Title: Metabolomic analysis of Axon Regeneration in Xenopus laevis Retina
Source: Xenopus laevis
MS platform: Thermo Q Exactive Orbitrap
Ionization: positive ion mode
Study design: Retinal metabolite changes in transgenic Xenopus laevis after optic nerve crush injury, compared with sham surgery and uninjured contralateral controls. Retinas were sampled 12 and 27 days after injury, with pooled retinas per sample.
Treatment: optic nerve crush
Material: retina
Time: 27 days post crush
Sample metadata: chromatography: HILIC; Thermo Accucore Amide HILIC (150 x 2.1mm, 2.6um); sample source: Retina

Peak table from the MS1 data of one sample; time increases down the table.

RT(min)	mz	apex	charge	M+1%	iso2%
3.14	212.1427	1.1e6	-	-	-
3.14	230.2472	1.1e6	-	-	-
3.14	272.1847	1.0e6	-	-	-
3.14	236.1499	1.0e6	-	-	-
3.14	91.0544	9.8e5	-	-	-
3.14	708.4871	9.7e5	1	54	-
3.14	127.1228	9.6e5	-	-	-
3.14	278.0663	9.5e5	-	-	-
3.14	328.2317	9.3e5	-	-	-
3.14	321.1298	9.3e5	-	-	-
3.14	195.1222	9.1e5	-	-	-
3.14	635.3647	9.0e5	1	41	-
3.14	365.1560	9.0e5	-	-	-
3.14	641.3639	8.7e5	1	36	-
3.14	599.3882	8.7e5	-	-	-
3.14	71.0820	8.7e5	-	-	-
3.14	553.3117	8.6e5	-	-	-
3.14	806.5663	8.5e5	1	47	-
3.14	111.0917	8.3e5	-	-	-
3.14	210.1345	8.3e5	-	-	-
3.14	654.3954	8.3e5	1	34	-
3.14	87.0920	8.3e5	-	-	-
3.14	453.2081	8.3e5	-	-	-
3.14	250.1039	8.1e5	-	-	-
3.14	133.0758	8.1e5	-	-	-
3.14	155.1174	8.0e5	-	-	-
3.14	316.3201	8.0e5	-	-	-
3.14	144.9817	7.9e5	-	-	-
3.14	566.3435	7.9e5	-	-	-
3.14	313.1975	7.9e5	-	-	-
3.14	195.0983	7.9e5	-	-	-
3.14	277.1041	7.8e5	-	-	-
3.14	537.3381	7.8e5	-	-	-
3.14	116.1069	7.8e5	-	-	-
3.14	522.3176	7.7e5	1	13	-
3.14	340.3926	7.6e5	-	-	-
3.14	268.2109	7.5e5	-	-	-
3.14	302.2834	7.4e5	-	-	-
3.14	631.2990	7.4e5	-	-	-
3.14	437.2341	7.3e5	-	-	-
3.14	330.3143	7.2e5	-	-	-
3.14	193.1330	7.2e5	-	-	-
3.14	272.2938	7.1e5	-	-	-
3.14	308.2420	7.0e5	-	-	-
3.14	444.3305	7.0e5	-	-	-
3.14	95.0606	6.9e5	-	-	-
3.14	409.1821	6.8e5	-	-	-
3.14	198.0971	6.8e5	-	-	-
3.14	115.1229	6.8e5	-	-	-
3.14	340.3199	6.7e5	-	-	-
3.14	405.0518	6.7e5	-	-	-
3.14	160.1328	6.7e5	-	-	-
3.14	698.4219	6.6e5	-	-	-
3.14	369.3825	6.4e5	-	-	-
3.14	608.3829	6.3e5	-	-	-
3.14	212.1485	6.2e5	-	-	-
3.14	652.4092	6.2e5	-	-	-
3.14	729.4163	6.2e5	-	-	-
3.14	188.1639	6.1e5	-	-	-
3.14	227.1536	6.0e5	-	-	-
3.14	81.0451	6.0e5	-	-	-
3.14	479.0940	5.9e5	-	-	-
3.14	495.0888	5.9e5	1	34	-
3.14	362.3041	5.7e5	-	-	-
3.14	752.5133	5.7e5	1	34	-
3.14	114.1277	5.6e5	-	-	-
3.14	685.3902	5.6e5	-	-	-
3.14	200.2367	5.6e5	-	-	-
3.14	158.1535	5.2e5	-	-	-
3.14	334.2858	5.2e5	-	-	-
3.14	330.1989	5.2e5	-	-	-
3.14	213.1379	5.2e5	-	-	-
3.14	344.2109	5.1e5	-	-	-
3.14	251.1845	5.0e5	-	-	-
3.14	481.2603	5.0e5	-	-	-
3.14	387.0858	4.9e5	-	-	-
3.14	581.3644	4.9e5	-	-	-
3.14	376.3562	4.9e5	-	-	-
3.14	836.5195	4.7e5	1	65	-
3.14	388.3924	4.7e5	-	-	-
3.14	408.2436	4.7e5	-	-	-
3.14	252.1434	4.7e5	-	-	-
3.14	240.1798	4.6e5	-	-	-
3.14	511.0838	4.6e5	-	-	-
3.14	340.2568	4.4e5	-	-	-
3.14	169.1694	4.4e5	-	-	-
3.14	111.0553	4.3e5	-	-	-
3.14	244.2628	4.3e5	-	-	-
3.14	172.1690	4.3e5	-	-	-
3.14	525.2867	4.3e5	-	-	-
3.14	132.0030	4.1e5	-	-	-
3.14	402.3565	4.0e5	-	-	-
3.14	165.1382	4.0e5	-	-	-
3.14	334.2727	4.0e5	-	-	-
3.14	834.5986	4.0e5	-	-	-
3.14	509.2859	4.0e5	-	-	-
3.14	625.3904	4.0e5	-	-	-
3.14	460.2674	3.9e5	-	-	-
3.14	138.0425	3.9e5	-	-	-
3.14	239.1481	3.8e5	-	-	-
3.14	190.1584	3.8e5	-	-	-
3.14	218.1896	3.7e5	-	-	-
3.14	838.5341	3.6e5	-	-	-
3.14	478.2913	3.6e5	-	-	-
3.14	241.1691	3.5e5	-	-	-
3.14	176.1429	3.5e5	-	-	-
3.14	226.1583	3.5e5	-	-	-
3.14	250.2004	3.4e5	-	-	-
3.14	69.0453	3.4e5	-	-	-
3.14	374.2611	3.3e5	-	-	-
3.14	97.0762	3.3e5	-	-	-
3.14	536.3631	3.3e5	-	-	-
3.14	276.2677	3.3e5	-	-	-
3.14	192.1741	3.3e5	-	-	-
3.14	274.2732	3.3e5	-	-	-
3.14	370.3666	3.2e5	-	-	-
3.14	452.3200	3.2e5	-	-	-
3.14	696.4350	3.1e5	-	-	-
3.14	286.2730	3.1e5	-	-	-
3.14	569.3123	3.1e5	-	-	-
3.14	740.4606	3.0e5	-	-	-
3.14	796.5386	3.0e5	1	80	-
3.14	564.3945	3.0e5	-	-	-
3.14	296.2422	3.0e5	-	-	-
3.14	209.2005	2.9e5	-	-	-
3.14	220.0897	2.9e5	-	-	-
3.14	612.3663	2.9e5	-	-	-
3.14	91.0535	2.8e5	-	-	-
3.14	742.4473	2.8e5	-	-	-
3.14	568.3400	2.7e5	-	-	-
3.14	257.1276	2.7e5	-	-	-
3.22	217.1040	7.8e5	-	-	-
3.22	81.0451	5.9e5	-	-	-
3.26	166.0719	3.0e6	1	10	-
3.26	154.0719	3.0e6	-	-	-
3.26	282.3147	3.0e6	1	15	12
3.26	346.3093	3.0e6	1	24	-
3.26	834.5986	3.0e6	1	49	17
3.26	337.2394	2.7e6	1	6	-
3.26	130.1588	2.5e6	1	8	-
3.26	804.5514	2.4e6	1	48	-
3.26	263.0881	2.4e6	1	19	-
3.26	141.1382	2.4e6	1	10	-
3.26	178.0718	2.4e6	-	-	-
3.26	314.3042	2.3e6	1	18	-
3.26	352.1813	2.2e6	1	27	-
3.26	324.1501	2.1e6	1	27	-
3.26	353.1441	2.1e6	1	27	-
3.26	228.2316	2.1e6	1	12	-
3.26	228.2679	2.0e6	1	20	-
3.26	125.1072	2.0e6	-	-	-
3.26	316.2109	1.9e6	1	17	-
3.26	318.2781	1.9e6	-	-	-
3.26	832.5827	1.9e6	1	49	-
3.26	271.2735	1.8e6	1	14	-
3.26	313.3202	1.8e6	-	-	-
3.26	88.1124	1.8e6	-	-	-
3.26	285.2891	1.8e6	1	20	-
3.26	344.2267	1.8e6	1	18	28
3.26	299.3048	1.8e6	-	-	-
3.26	81.0452	1.7e6	-	-	-
3.26	388.2527	1.7e6	-	-	-
3.26	326.3770	1.7e6	1	12	-
3.26	576.4088	1.4e6	1	22	-
3.26	348.3249	1.4e6	1	24	-
3.26	620.4349	1.4e6	1	30	-
3.26	368.4239	1.3e6	1	28	-
3.26	95.0606	1.3e6	-	-	-
3.26	300.2008	1.3e6	-	-	-
3.26	123.0790	1.3e6	-	-	-
3.26	270.2783	1.3e6	-	-	-
3.26	272.2575	1.2e6	-	-	-
3.26	432.2790	1.2e6	-	-	-
3.26	312.2886	1.2e6	1	14	-
3.26	258.2783	1.1e6	-	-	-
3.26	139.1226	1.1e6	-	-	-
3.26	277.1132	1.1e6	1	19	-
3.26	599.3881	1.1e6	1	26	-
3.26	476.3051	1.1e6	1	21	-
3.26	532.3827	1.1e6	-	-	-
3.26	664.4610	1.0e6	1	50	-
3.26	205.0789	9.9e5	-	-	-
3.26	195.1487	9.9e5	-	-	-
3.26	230.2472	9.8e5	-	-	-
3.26	342.3356	9.3e5	-	-	-
3.26	188.1640	9.1e5	-	-	-
3.26	118.1226	9.0e5	-	-	-
3.26	182.1899	9.0e5	1	10	-
3.26	305.1560	8.7e5	-	-	-
3.26	124.0868	8.7e5	-	-	-
3.26	296.2938	8.4e5	-	-	-
3.26	371.0911	8.4e5	-	-	-
3.26	852.5509	8.2e5	1	54	-
3.26	316.3201	8.1e5	-	-	-
3.26	854.5671	8.0e5	1	65	-
3.26	337.1453	7.9e5	-	-	-
3.26	708.4873	7.8e5	1	31	-
3.26	286.3095	7.8e5	-	-	-
3.26	288.2887	7.6e5	-	-	-
3.26	488.3565	7.5e5	1	25	-
